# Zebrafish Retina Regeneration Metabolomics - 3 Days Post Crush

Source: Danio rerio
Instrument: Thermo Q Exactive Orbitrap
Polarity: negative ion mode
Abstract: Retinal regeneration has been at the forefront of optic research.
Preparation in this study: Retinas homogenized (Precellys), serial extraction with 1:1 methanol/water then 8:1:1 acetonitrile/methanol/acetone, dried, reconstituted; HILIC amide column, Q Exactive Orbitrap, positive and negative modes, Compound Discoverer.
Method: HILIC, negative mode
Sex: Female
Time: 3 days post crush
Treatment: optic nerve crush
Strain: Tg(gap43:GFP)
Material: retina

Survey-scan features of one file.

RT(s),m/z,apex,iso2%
376,374.895,3.1e5,-
378,116.928,2.0e7,-
379,133.013,4.6e5,-
380,116.928,2.1e7,-
380,182.988,2.6e5,-
383,155.001,5.4e6,-
383,133.013,4.9e5,-
383,101.023,3.2e5,-
385,136.107,4.0e5,-
386,141.016,1.7e7,-
386,314.928,4.4e5,-
386,434.862,3.6e5,-
386,256.962,2.6e5,-
387,155.001,5.5e6,-
389,154.947,6.3e5,-
389,101.023,3.1e5,-
393,116.928,2.0e7,-
393,145.061,2.6e5,-
395,155.001,5.7e6,-
395,119.034,4.8e6,-
395,174.040,6.0e5,-
397,335.952,3.8e5,-
401,101.023,3.3e5,-
403,133.013,6.6e5,-
404,138.970,4.4e5,-
409,155.001,5.8e6,-
409,133.013,7.6e5,-
411,136.107,4.0e5,-
411,370.924,2.9e5,-
412,430.836,3.2e5,-
413,116.928,2.0e7,-
415,101.060,1.2e6,-
416,294.889,3.0e5,-
418,257.975,7.5e5,-
419,133.013,8.8e5,-
420,172.957,8.0e6,-
420,233.924,1.1e6,-
420,174.954,5.8e5,-
421,292.892,2.2e6,-
421,232.979,1.4e6,-
421,311.902,1.1e6,-
421,234.922,7.4e5,-
421,154.947,6.4e5,-
423,288.910,5.5e5,-
423,101.023,2.9e5,-
424,101.060,1.2e6,-
426,364.890,2.7e5,-
428,116.928,2.0e7,-
428,370.870,2.2e6,-
428,136.107,3.5e5,-
428,368.872,2.6e5,-
429,101.023,3.3e5,-
430,101.060,1.3e6,-
430,146.045,1.2e6,-
432,116.928,2.0e7,-
432,97.040,3.1e5,-
433,155.001,5.9e6,-
433,143.107,1.6e6,-
433,293.892,4.7e5,-
433,372.866,3.6e5,-
434,232.925,7.4e6,-
434,310.903,5.6e6,-
434,312.899,7.6e5,-
436,116.928,1.9e7,-
438,116.928,2.0e7,-
438,141.016,1.5e7,-
438,203.056,3.1e5,-
439,155.001,6.0e6,-
439,235.954,8.4e5,-
439,313.932,5.8e5,-
440,84.008,5.6e5,-
441,116.928,2.0e7,-
442,133.013,1.2e6,-
445,286.913,1.2e6,-
445,136.107,3.6e5,-
446,101.023,2.9e5,-
447,155.001,5.8e6,-
447,101.060,1.2e6,-
452,141.016,1.4e7,-
454,173.957,8.3e5,-
454,154.947,6.5e5,-
455,208.934,3.2e6,-
455,96.959,3.2e6,-
455,216.854,1.3e6,-
455,210.932,1.2e6,-
455,178.963,5.8e5,-
455,200.945,3.6e5,-
455,209.934,3.2e5,-
455,217.854,2.7e5,-
456,116.928,2.4e7,-
456,155.001,5.7e6,-
456,174.946,7.8e5,-
456,274.881,2.7e5,-
457,116.927,2.1e7,-
457,143.107,1.6e6,-
457,292.947,1.2e6,-
458,155.001,5.5e6,-
459,194.906,8.5e6,2
459,272.884,2.3e6,-
459,158.938,2.0e6,-
459,195.906,1.2e6,-
459,350.861,6.7e5,-
459,273.884,4.5e5,-
459,192.911,4.2e5,-
460,101.023,2.9e5,-
462,155.001,5.6e6,-
463,136.107,3.8e5,-
465,101.060,1.2e6,-
465,178.972,4.0e5,-
466,96.969,9.3e5,-
468,116.928,2.0e7,-
469,101.060,1.2e6,-
471,116.928,2.0e7,-
473,155.001,5.4e6,-
473,101.023,2.9e5,-
474,141.016,1.5e7,-
477,116.928,2.0e7,-
478,155.001,5.5e6,-
480,141.016,1.5e7,-
483,136.107,3.4e5,-
485,141.016,1.5e7,-
485,158.938,2.0e6,-
486,116.928,2.1e7,-
486,155.001,5.5e6,-
486,154.062,1.7e6,-
493,101.023,3.0e5,-
496,155.001,5.3e6,-
502,155.001,5.1e6,-
503,116.928,1.9e7,-
504,154.947,4.9e5,-
509,119.034,4.5e6,-
513,116.928,1.9e7,-
514,101.060,1.2e6,-
520,97.040,3.7e5,-
521,136.107,3.3e5,-
522,116.928,1.8e7,-
524,116.928,1.9e7,-
524,141.016,1.6e7,-
524,155.001,4.8e6,-
524,101.023,3.1e5,-
525,158.938,2.3e6,-
531,141.016,1.6e7,-
537,101.023,2.8e5,-
537,107.024,2.7e5,-
539,101.060,1.2e6,-
541,154.947,4.4e5,-
544,155.001,4.5e6,-
545,136.107,3.2e5,-
546,116.928,1.7e7,-
546,201.025,5.0e5,16
546,97.040,4.1e5,-
546,154.947,4.0e5,-
549,101.023,2.8e5,-
550,155.001,4.3e6,-
550,101.060,1.3e6,-
555,141.016,1.7e7,-
557,119.034,4.4e6,-
561,119.034,4.4e6,-
561,101.060,1.2e6,-
563,101.023,2.7e5,-
570,136.107,3.4e5,-
572,141.016,1.6e7,-
573,174.954,3.2e5,-
574,101.023,2.9e5,-
577,158.938,1.7e6,-
581,155.001,4.0e6,-
582,119.034,4.4e6,-
583,158.938,1.7e6,-
586,158.938,1.8e6,-
591,217.003,9.9e6,1
592,299.007,6.7e5,-
592,202.987,4.0e5,-
595,116.928,1.3e7,-
595,235.974,3.9e6,-
595,158.938,1.9e6,-
595,101.060,1.2e6,-
596,141.016,1.6e7,-
597,101.023,2.8e5,-
600,136.107,3.1e5,-
602,116.928,1.3e7,-
606,155.001,3.8e6,-
607,101.023,2.7e5,-
608,129.055,3.9e5,-
614,119.034,4.5e6,-
615,141.016,1.7e7,-
615,116.928,1.5e7,-
615,234.976,3.7e6,38
615,129.055,3.7e5,-
617,101.060,1.3e6,-
619,271.941,4.7e5,-
620,242.080,5.5e5,-
630,91.029,3.3e5,-
631,119.034,4.3e6,-
631,158.938,1.8e6,-
631,97.040,4.9e5,-
632,136.107,3.1e5,-
632,101.023,2.9e5,-
636,155.001,3.7e6,-
639,155.001,3.7e6,-
639,101.060,1.2e6,-
